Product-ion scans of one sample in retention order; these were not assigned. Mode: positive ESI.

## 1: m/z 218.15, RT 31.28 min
strong (>30%): 162.129 173.992 176.142 177.059 190.079 200.042 201.196
medium (5-30%): 135.910 141.108 147.944 160.068 171.990 175.187 183.106 188.130 189.215 191.121 203.162

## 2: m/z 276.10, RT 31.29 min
strong (>30%): 257.116 258.054
medium (5-30%): 204.151 208.199 216.066 217.172 218.081 220.107 230.135 231.119 231.997 233.076 234.175 245.201 246.001 247.098 248.024 259.190

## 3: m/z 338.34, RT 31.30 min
strong (>30%): 303.264 321.259
medium (5-30%): 149.054 240.180 268.111 279.064 282.136 292.140 293.112 294.088 296.064 310.070 320.209
weak (<5%): 163.078 184.111 226.224 280.041 295.185

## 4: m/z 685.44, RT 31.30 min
strong (>30%): 405.195 481.503 525.485 537.004 626.654 639.311 641.475 649.256 657.140 666.553 667.095 668.281
medium (5-30%): 420.427 462.738 539.151 595.685 638.767 667.667

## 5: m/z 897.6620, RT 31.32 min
strong (>30%): 421.381 442.998 505.092 522.322 585.254 613.327 614.742 754.411 760.904 815.827 825.443 837.221 878.701
medium (5-30%): 499.320 562.016 839.250 855.538

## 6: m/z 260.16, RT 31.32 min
strong (>30%): 214.964 242.081 243.146
medium (5-30%): 186.094 187.029 190.183 200.091 201.057 202.198 214.100 216.088 217.155 218.106 230.293 231.044 232.082 241.142 244.209

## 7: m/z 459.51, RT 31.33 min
strong (>30%): 415.284 441.201 442.211
medium (5-30%): 236.254 346.269 347.151 366.261 379.335 387.337 391.212 399.039 400.401 401.250 413.084 417.238 427.137 432.305 444.003

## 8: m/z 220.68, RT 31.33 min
strong (>30%): 162.977 177.050 178.041 179.102 192.186 202.138 203.049 204.226
medium (5-30%): 135.989 151.026 161.993 164.044 174.104 175.156 176.173 180.048 190.182 205.186

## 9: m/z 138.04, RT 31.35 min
strong (>30%): 96.933 109.996 111.100 121.096
medium (5-30%): 55.994 68.976 96.009 108.919
weak (<5%): 81.971 84.870

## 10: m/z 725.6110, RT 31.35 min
strong (>30%): 431.053 432.126 610.789 668.364 680.889 690.273 708.231
medium (5-30%): 355.191 407.271 459.249 473.073 511.785 540.068 574.148 579.288 608.072 682.923 684.424

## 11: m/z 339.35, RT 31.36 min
strong (>30%): 303.217 304.234 321.152 322.215
medium (5-30%): 135.068 163.183 214.149 254.122 266.168 268.257 280.098 283.292 293.275 295.171 297.283 298.278 311.143 312.253

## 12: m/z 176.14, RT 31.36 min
strong (>30%): 107.977 134.042 134.899 147.973 158.982 161.094
medium (5-30%): 80.954 93.940 104.973 107.066 109.120 124.018 133.050 136.052 145.897 146.953 158.059 160.000

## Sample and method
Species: Ircinia campana
Instrument: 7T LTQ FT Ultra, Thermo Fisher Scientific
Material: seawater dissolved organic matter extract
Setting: near-shore hard bottom reef
Treatment: inhalant reef water
Method: reverse phase LC, positive ESI, FT-ICR
Project: MetaboLights MTBLS281 - GNPS Sponge exhalent seawater contains a unique chemical profile of dissolved organic matter
